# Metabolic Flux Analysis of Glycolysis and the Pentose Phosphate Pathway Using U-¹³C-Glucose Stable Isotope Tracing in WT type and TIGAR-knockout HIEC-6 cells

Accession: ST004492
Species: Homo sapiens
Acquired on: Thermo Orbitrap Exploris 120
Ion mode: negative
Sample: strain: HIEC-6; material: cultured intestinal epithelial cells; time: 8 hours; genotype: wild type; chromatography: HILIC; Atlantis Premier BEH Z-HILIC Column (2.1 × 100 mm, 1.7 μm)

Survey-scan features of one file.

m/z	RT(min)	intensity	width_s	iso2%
619.1934	4.77	3.2e5	3	-
214.0486	4.77	2.7e5	2	-
203.0230	4.77	1.9e5	7	-
199.0855	4.77	1.8e5	3	-
566.0933	4.77	1.8e5	4	-
302.0799	4.77	1.7e5	3	-
220.0702	4.77	1.6e5	3	-
202.0788	4.78	1.5e6	3	-
332.0399	4.78	1.3e6	5	-
203.0866	4.78	1.1e6	3	-
201.0710	4.78	5.9e5	4	18
114.9493	4.78	4.7e5	9	-
274.0576	4.78	4.2e5	4	-
558.2152	4.78	3.0e5	3	-
299.1053	4.78	2.5e5	3	-
542.1581	4.78	1.7e5	2	-
415.0406	4.78	1.7e5	3	-
570.2555	4.78	1.3e6	2	-
497.0436	4.78	1.9e5	4	-
389.1258	4.79	3.8e5	2	-
118.9269	4.80	3.5e5	2	-
238.9129	4.80	1.7e5	7	-
154.9474	4.80	2.1e5	12	-
74.0247	4.81	2.5e5	3	-
410.9873	4.81	1.8e5	14	-
280.1038	4.81	5.5e5	3	23
117.9287	4.82	1.6e6	4	-
114.9343	4.82	7.8e5	2	-
305.0231	4.82	7.2e5	16	-
191.9839	4.82	6.6e5	4	-
99.9258	4.82	3.9e5	15	-
135.8948	4.82	2.6e5	7	-
203.0230	4.82	1.7e5	2	-
170.0572	4.84	6.2e5	2	-
208.0523	4.84	5.8e5	2	10
663.1021	4.84	1.9e5	3	-
242.1146	4.84	1.9e5	2	-
380.1109	4.84	1.9e5	2	-
294.0378	4.84	1.7e5	2	-
338.0640	4.84	1.3e6	2	5
275.0684	4.84	8.8e5	3	8
499.0955	4.84	3.0e5	3	-
581.0987	4.84	2.9e5	3	-
191.0496	4.84	2.0e5	2	-
452.0276	4.84	2.0e5	2	-
417.0926	4.84	1.9e5	3	-
291.0633	4.84	1.8e5	2	-
369.0271	4.84	1.6e5	3	-
201.0711	4.84	7.1e5	3	-
267.0188	4.84	2.0e5	2	-
176.8953	4.85	7.0e5	5	-
117.9287	4.86	1.7e6	3	-
236.9528	4.86	8.9e5	5	-
114.9341	4.86	7.8e5	5	-
118.9269	4.86	4.6e5	24	-
237.9528	4.86	1.6e5	20	-
196.9100	4.87	3.1e5	31	-
203.0231	4.87	1.6e5	3	-
192.9114	4.87	9.8e5	16	-
176.8953	4.88	8.6e5	18	-
238.9688	4.88	2.4e5	38	-
118.9695	4.89	2.0e5	5	-
398.9819	4.89	2.3e5	15	-
551.0324	4.89	2.2e5	15	-
316.9789	4.89	1.9e5	16	-
563.9857	4.89	1.7e5	15	-
562.9882	4.90	1.7e5	12	-
117.9287	4.90	1.5e6	3	-
203.0230	4.92	1.7e5	1	-
481.9827	4.93	6.2e5	15	-
480.9850	4.93	3.8e5	15	-
216.8538	4.94	7.0e5	14	-
193.0652	4.94	3.2e5	3	-
142.0203	4.94	2.5e5	20	-
99.9258	4.94	3.2e5	4	-
135.8948	4.95	3.3e5	7	-
292.0804	4.96	3.9e5	2	-
168.9893	4.96	3.0e5	4	-
168.0247	4.96	1.9e5	3	-
191.9839	4.96	6.5e5	5	-
271.0009	4.97	2.5e5	47	-
203.0231	4.98	2.3e5	4	-
191.9839	4.99	6.7e5	3	-
98.9491	4.99	3.9e5	11	-
118.9183	4.99	5.6e5	1	-
201.0255	5.00	1.3e6	22	-
82.9541	5.00	6.4e5	2	-
190.9860	5.00	2.6e5	13	-
84.9512	5.00	2.4e5	3	-
136.8917	5.01	1.1e6	14	-
99.9257	5.02	2.7e5	2	-
136.8917	5.03	1.2e6	1	-
135.8948	5.03	5.0e5	5	-
158.9391	5.03	1.5e6	13	-
114.9341	5.03	7.3e5	10	-
140.0118	5.03	3.9e5	1	-
266.9090	5.04	2.4e5	3	-
136.8917	5.05	1.2e6	2	-
378.0547	5.05	2.3e5	3	-
272.0074	5.05	2.1e5	3	-
352.9691	5.05	2.0e5	3	-
329.9895	5.05	1.8e5	2	-
216.0989	5.05	1.8e5	2	-
615.0927	5.05	1.7e5	2	-
451.0864	5.05	1.5e6	2	3
140.0118	5.05	1.1e6	2	-
296.0517	5.05	9.3e5	3	-
217.0586	5.05	7.6e5	2	-
152.9959	5.05	7.1e5	2	-
299.0262	5.05	6.7e5	2	-
78.9589	5.05	4.4e5	3	-
314.9735	5.05	3.8e5	2	24
330.9873	5.05	3.7e5	3	-
533.0894	5.05	3.0e5	2	-
460.0578	5.05	2.4e5	3	-
556.1649	5.05	2.3e5	2	-
311.9794	5.05	2.2e5	2	-
351.9713	5.05	1.9e5	3	-
277.9527	5.05	1.9e5	2	-
688.1243	5.05	1.7e5	2	-
542.0607	5.05	1.6e5	3	-
201.0711	5.06	1.4e6	3	-
568.2051	5.06	1.1e6	2	6
284.9196	5.06	2.8e5	3	-
170.0572	5.06	2.3e5	3	-
389.1258	5.06	1.9e5	3	-
759.2441	5.06	1.8e5	2	-
168.9894	5.06	2.9e5	7	-
159.9392	5.06	2.1e5	14	-
272.8832	5.07	1.0e6	5	-
191.9839	5.07	6.9e5	4	-
140.0119	5.07	4.1e5	1	-
167.9972	5.07	3.5e5	1	-
99.9257	5.07	3.5e5	2	-
117.9287	5.08	1.5e6	5	-
132.9002	5.08	2.2e5	15	-
273.8831	5.08	2.1e5	5	-
283.9380	5.08	1.9e5	3	-
191.9838	5.10	6.6e5	1	-
217.8539	5.10	1.9e5	17	-
99.9257	5.10	2.8e5	4	-
120.0316	5.11	2.0e5	30	-
191.9839	5.12	6.9e5	6	-
136.8917	5.12	1.2e6	4	-
98.9491	5.13	2.8e5	3	-
118.9183	5.13	2.1e5	2	-
135.8948	5.13	3.7e5	2	-
82.9541	5.13	2.1e5	2	-
235.9788	5.16	2.3e5	39	-
217.0030	5.17	4.7e5	68	-
211.9292	5.17	2.4e5	14	-
283.0286	5.17	1.9e5	13	-
85.0043	5.17	1.9e5	31	-
168.9893	5.18	2.8e5	2	-
106.9808	5.19	2.2e5	2	-
225.0551	5.19	1.8e5	3	-
346.0557	5.19	1.6e5	3	-
136.8917	5.19	1.3e6	4	-
269.0813	5.19	1.1e6	3	5
168.9893	5.19	2.8e5	2	-
135.8948	5.20	4.5e5	5	-
161.0455	5.20	3.8e5	1	-
78.9590	5.21	3.0e5	2	-
191.9839	5.22	6.9e5	1	-
163.0522	5.22	1.8e5	1	-
161.0456	5.22	9.6e5	2	-
99.0452	5.22	3.0e5	2	14
137.8919	5.23	1.6e5	14	-
135.8948	5.23	4.8e5	2	-
664.1176	5.23	2.2e5	3	-
132.9002	5.23	2.2e5	9	-
236.9713	5.24	1.5e6	39	-
117.9288	5.24	1.2e6	2	-
216.8538	5.24	1.1e6	14	-
191.9838	5.25	6.9e5	2	-
176.8953	5.27	6.0e5	5	-
116.9725	5.27	4.2e5	2	-
190.9860	5.27	2.6e5	3	-
136.8917	5.27	1.3e6	5	-
236.9528	5.27	6.5e5	7	-
168.9894	5.28	2.8e5	6	-
176.8953	5.29	6.5e5	2	-
562.0358	5.29	4.1e5	2	-
684.0841	5.29	3.1e5	2	-
644.0393	5.29	1.9e5	2	-
567.0525	5.29	1.7e5	2	-
744.1058	5.29	1.6e5	3	-
545.0707	5.30	1.7e6	3	4
662.1019	5.30	1.6e6	3	7
201.0711	5.30	8.9e5	2	-
667.1188	5.30	6.7e5	3	-
100.9333	5.30	5.1e5	1	-
184.9706	5.31	3.6e5	1	-
238.9401	5.31	2.2e5	3	-
149.0559	5.31	6.9e5	1	-
150.0592	5.31	5.8e5	1	-
831.1376	5.31	2.7e5	2	39
853.1186	5.31	1.7e5	2	-
168.0278	5.31	1.3e6	1	-
403.5556	5.31	1.9e5	2	-
